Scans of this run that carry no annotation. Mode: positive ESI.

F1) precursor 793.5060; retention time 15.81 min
strong (>30%): 184.073 204.087
medium (5-30%): 126.055 138.054 168.065 185.077 186.076 332.135 350.144 407.166

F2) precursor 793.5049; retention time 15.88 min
strong (>30%): 184.073
medium (5-30%): 186.076 204.087
weak (<5%): 126.055 138.055 185.076 332.135 350.145 407.167 684.651

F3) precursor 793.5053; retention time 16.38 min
strong (>30%): 184.073 204.087
medium (5-30%): 126.056 138.054 168.066 186.076 205.090 332.134 350.145 407.164

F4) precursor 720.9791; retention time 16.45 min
strong (>30%): 184.073
medium (5-30%): 138.055 185.076 186.077 204.087 550.556
weak (<5%): 125.000 126.055 144.065 407.166

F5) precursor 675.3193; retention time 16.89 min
strong (>30%): 338.342 675.319
medium (5-30%): 165.031 321.314 323.139 339.345 353.187
weak (<5%): 97.102 111.118 535.509

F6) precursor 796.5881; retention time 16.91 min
strong (>30%): 184.073
medium (5-30%): 146.982 186.076 204.086 409.329 794.605 796.584
weak (<5%): 86.097 138.055 185.077

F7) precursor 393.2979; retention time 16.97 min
strong (>30%): 149.023 393.298

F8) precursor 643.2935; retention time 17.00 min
strong (>30%): 643.292
medium (5-30%): 503.446
weak (<5%): 129.055 504.449

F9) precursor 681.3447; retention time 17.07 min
strong (>30%): 223.052 621.309 622.313 643.292
medium (5-30%): 215.143 271.206 279.114 453.124 509.185 644.295

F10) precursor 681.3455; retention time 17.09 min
strong (>30%): 223.052 621.310 622.314 643.292
medium (5-30%): 215.143 271.206 279.114 453.123 509.185 644.295

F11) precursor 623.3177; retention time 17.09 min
strong (>30%): 223.052 279.114 565.248 621.310
medium (5-30%): 215.143 241.062 271.205 335.177 453.122 509.185

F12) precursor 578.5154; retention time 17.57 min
strong (>30%): 85.029 578.514
medium (5-30%): 95.086 144.102 576.436

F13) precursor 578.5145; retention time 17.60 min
strong (>30%): 85.029 578.513
medium (5-30%): 576.437
weak (<5%): 144.102

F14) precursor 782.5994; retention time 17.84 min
strong (>30%): 184.073
medium (5-30%): 146.982 185.076 782.598
weak (<5%): 86.097 125.000 780.552

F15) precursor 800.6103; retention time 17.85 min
strong (>30%): 184.074
medium (5-30%): 104.107 185.077 204.087 800.608
weak (<5%): 86.097 132.103 146.982 168.076 798.602

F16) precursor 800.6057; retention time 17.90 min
strong (>30%): 184.073
medium (5-30%): 104.107 132.101 185.076 204.086 800.604
weak (<5%): 146.982 168.078 186.077 798.602

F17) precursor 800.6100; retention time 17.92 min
strong (>30%): 184.073
medium (5-30%): 104.107 185.076 204.087 800.607
weak (<5%): 86.097 125.000 132.102 146.982 798.601

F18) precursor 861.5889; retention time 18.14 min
strong (>30%): 582.284 583.291 861.588
medium (5-30%): 184.073 204.087 535.234 551.266 567.261 568.266 584.294

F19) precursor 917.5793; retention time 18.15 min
strong (>30%): 579.260 639.281 917.578
medium (5-30%): 503.243 552.273 565.245 566.247 580.265 607.255 640.285

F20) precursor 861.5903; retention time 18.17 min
strong (>30%): 582.284 583.291 584.294 861.589
medium (5-30%): 184.073 204.087 535.235 551.266 567.260 568.267

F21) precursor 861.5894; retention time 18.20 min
strong (>30%): 582.284 583.290 861.587
medium (5-30%): 184.073 204.087 551.264 567.260 584.295 585.296
weak (<5%): 568.267

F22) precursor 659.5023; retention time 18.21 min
strong (>30%): 263.125 659.500
medium (5-30%): 264.129 521.455

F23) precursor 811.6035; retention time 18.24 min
strong (>30%): 184.073
medium (5-30%): 811.600
weak (<5%): 86.097 124.999 146.982 185.076

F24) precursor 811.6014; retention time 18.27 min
strong (>30%): 184.074
medium (5-30%): 185.077 811.602
weak (<5%): 86.097 125.000 146.982

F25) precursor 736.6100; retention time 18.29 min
strong (>30%): 184.073 736.609
medium (5-30%): 185.077 734.569
weak (<5%): 86.097 104.108 125.000

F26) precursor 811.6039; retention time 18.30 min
strong (>30%): 184.073
medium (5-30%): 185.076 811.602
weak (<5%): 86.097 125.000 146.981

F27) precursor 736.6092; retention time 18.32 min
strong (>30%): 184.073 736.608
medium (5-30%): 185.077 734.570
weak (<5%): 86.097 125.000

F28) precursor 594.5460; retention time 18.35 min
strong (>30%): 85.029 594.545
medium (5-30%): 144.104

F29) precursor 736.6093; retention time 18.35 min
strong (>30%): 184.073 736.609
medium (5-30%): 185.077 734.570
weak (<5%): 104.107

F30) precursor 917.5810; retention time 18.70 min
strong (>30%): 579.260 639.281 917.578
medium (5-30%): 503.245 521.255 552.275 565.245 580.266 607.255 640.285

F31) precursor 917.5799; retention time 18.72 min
strong (>30%): 565.246 579.261 580.266 607.255 639.282 917.578
medium (5-30%): 503.245 552.273 608.259 640.285

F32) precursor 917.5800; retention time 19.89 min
strong (>30%): 579.260 580.266 607.256 639.282 917.579
medium (5-30%): 503.245 521.256 552.274 565.246 640.286

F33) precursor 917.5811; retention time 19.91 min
strong (>30%): 565.245 579.261 580.265 607.255 639.282 917.579
medium (5-30%): 503.244 552.274 608.259 640.286

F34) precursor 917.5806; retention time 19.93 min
strong (>30%): 579.262 639.283 917.580
medium (5-30%): 503.246 552.276 565.245 580.266 607.257 608.260 640.286

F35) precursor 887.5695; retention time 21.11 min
strong (>30%): 591.262 592.265 609.272 887.571
medium (5-30%): 531.241 532.245 549.251 559.236 608.265 610.276

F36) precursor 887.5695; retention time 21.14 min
strong (>30%): 591.261 592.264 609.271 887.569
medium (5-30%): 531.240 532.243 549.250 559.235 608.264 610.275

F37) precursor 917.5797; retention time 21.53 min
strong (>30%): 551.266 552.271 639.282 917.579
medium (5-30%): 553.276 579.262 580.265 607.256 640.286 830.573

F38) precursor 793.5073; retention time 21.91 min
strong (>30%): 184.073
medium (5-30%): 185.076 186.076 204.087 313.274 407.166 539.288 790.630
weak (<5%): 138.055 168.065

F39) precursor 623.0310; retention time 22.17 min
strong (>30%): 393.970 455.987 475.995 477.989 540.006 558.015 623.033
medium (5-30%): 331.953 413.976

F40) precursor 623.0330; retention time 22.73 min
strong (>30%): 393.971 477.989 540.007 558.017 623.033
medium (5-30%): 331.954 413.977 415.972 455.989 475.994

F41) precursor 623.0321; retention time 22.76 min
strong (>30%): 393.971 477.989 540.006 558.016 623.031
medium (5-30%): 331.952 413.976 415.973 455.987 475.993

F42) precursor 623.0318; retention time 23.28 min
strong (>30%): 477.989 540.006 623.033
medium (5-30%): 331.954 393.971 413.977 415.973 455.989 475.994 558.017

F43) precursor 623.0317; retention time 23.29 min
strong (>30%): 393.971 477.990 540.005 623.033
medium (5-30%): 331.953 413.975 415.972 455.989 475.994 558.017

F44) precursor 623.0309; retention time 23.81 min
strong (>30%): 393.970 455.987 477.990 540.006 558.016 623.032
medium (5-30%): 331.953 351.960 415.973 475.994

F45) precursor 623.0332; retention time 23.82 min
strong (>30%): 477.990 540.007 558.016 623.032
medium (5-30%): 331.955 393.971 413.976 415.971 455.986 475.992

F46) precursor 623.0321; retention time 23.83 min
strong (>30%): 393.971 455.986 477.990 540.006 558.015 623.033
medium (5-30%): 331.954 413.978 415.973 475.995

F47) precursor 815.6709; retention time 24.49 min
strong (>30%): 184.073 204.086
medium (5-30%): 126.055 138.054 144.065 168.065 185.076 186.075 369.337 612.593

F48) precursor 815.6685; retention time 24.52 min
strong (>30%): 184.073 204.086
medium (5-30%): 126.055 138.055 168.065 185.076 186.075 205.089 612.592
weak (<5%): 613.592

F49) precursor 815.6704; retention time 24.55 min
strong (>30%): 184.073 204.086
medium (5-30%): 126.054 138.055 144.065 168.065 185.076 186.075 612.592
weak (<5%): 369.336

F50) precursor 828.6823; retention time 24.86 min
strong (>30%): 184.073 204.086
medium (5-30%): 126.055 138.055 144.065 168.065 185.076 186.076 628.587
weak (<5%): 205.089

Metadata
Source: Aplysina (sponge)
This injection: extract: dichloromethane-methanol (1:1); setting: Florida Keys; material: frozen sponge tissue; method: C18 reversed phase, positive ESI, Bruker ImpactII Qq-TOF
Study: Mass spec data for marine sponges of disparate phylogeny
